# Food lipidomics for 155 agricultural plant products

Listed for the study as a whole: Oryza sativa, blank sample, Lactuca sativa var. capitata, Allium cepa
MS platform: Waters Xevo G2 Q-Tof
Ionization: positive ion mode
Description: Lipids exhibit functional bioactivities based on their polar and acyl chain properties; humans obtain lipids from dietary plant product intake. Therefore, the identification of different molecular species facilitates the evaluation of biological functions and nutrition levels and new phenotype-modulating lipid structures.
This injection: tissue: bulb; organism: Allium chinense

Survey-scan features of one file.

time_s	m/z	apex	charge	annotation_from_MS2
265	967.633	1.9e3	-
268	718.536	2.6e4	1	PE 34:1, C39H76NO8P [M+H]+
268	798.602	6.1e3	1
269	431.381	1.4e3	-
271	760.583	1.2e5	1	PC 34:1, C42H82NO8P [M+H]+
271	818.636	2.2e3	1
271	149.023	1.5e3	-
273	716.521	1.2e3	-
274	632.521	4.2e3	1
275	786.598	3.7e4	1	PC 36:2, C44H84NO8P [M+H]+
275	744.551	3.4e3	1
275	690.510	1.5e3	-
280	537.534	1.7e4	1
280	575.505	1.2e3	-
282	774.600	2.6e3	1
282	595.587	2.6e3	-
283	812.615	3.1e3	1
283	690.495	1.2e3	-
283	775.598	1.0e3	-
286	515.407	2.2e3	-
287	716.512	1.3e3	-
287	608.523	1.4e3	-
287	690.505	1.8e3	-
288	609.522	1.1e3	-
289	816.655	2.9e3	1
289	618.514	1.8e3	-
290	662.569	2.2e3	-
290	634.539	4.8e4	1
290	639.492	5.4e3	1
290	676.581	4.6e3	1
290	648.553	3.4e3	1
290	704.579	1.7e3	1
290	337.273	1.4e3	-
291	617.513	4.5e3	-
291	655.474	1.2e3	1
292	675.575	1.6e3	-
294	1194.813	2.3e3	1
294	690.505	1.8e3	-
294	610.183	6.2e3	1
294	714.501	1.7e3	-
296	1168.792	1.4e3	1
296	147.932	1.7e3	-
296	714.508	1.6e3	-
296	599.502	1.3e3	-
298	845.608	1.6e3	-
298	690.529	1.3e3	-
298	761.583	1.9e3	-
299	844.603	3.4e3	-
300	788.609	2.3e3	1
300	845.597	1.8e3	-
300	149.023	1.6e3	-
300	787.608	1.5e3	-
301	429.372	3.6e3	-
301	786.602	2.5e3	-
301	785.593	1.1e3	-
302	782.561	4.0e3	-
302	430.374	1.4e3	-
302	716.515	1.3e3	-
302	694.494	1.5e3	-
303	709.508	1.3e3	-
304	663.452	4.5e4	1
304	680.478	1.0e4	1
304	721.506	8.6e3	-
304	615.495	7.4e3	1
304	722.518	7.3e3	1
304	708.506	2.7e3	1
304	1342.925	1.6e3	-
304	750.518	1.5e3	-
305	610.539	4.6e4	1	DG 34:2, C37H68O5 [M+NH4]+
305	313.274	4.9e3	-
305	652.585	3.4e3	1
305	624.554	2.7e3	-
305	782.572	2.3e3	-
305	593.507	1.9e3	1
305	631.471	1.7e3	-
305	652.557	1.5e3	-
305	576.506	1.4e3	-
305	724.536	1.3e3	-
305	761.584	1.1e3	-
306	651.568	1.1e3	-
306	695.461	1.0e3	-
307	337.272	2.2e3	1
307	680.582	1.1e3	-
308	690.490	1.1e3	-
309	565.566	1.5e4	1
309	575.503	4.2e3	-
309	623.624	2.1e3	-
309	650.568	1.2e3	-
310	636.553	1.3e4	1	DG 36:3, C39H70O5 [M+NH4]+
310	641.507	2.1e3	1
310	624.627	1.9e3	-
311	651.577	1.1e3	-
312	785.582	1.2e3	-
312	654.597	1.0e3	-
313	858.618	2.0e3	-
314	714.509	1.3e3	-
314	601.515	1.3e3	-
314	885.549	1.2e3	-
314	716.518	1.0e3	-
314	894.550	1.0e3	-
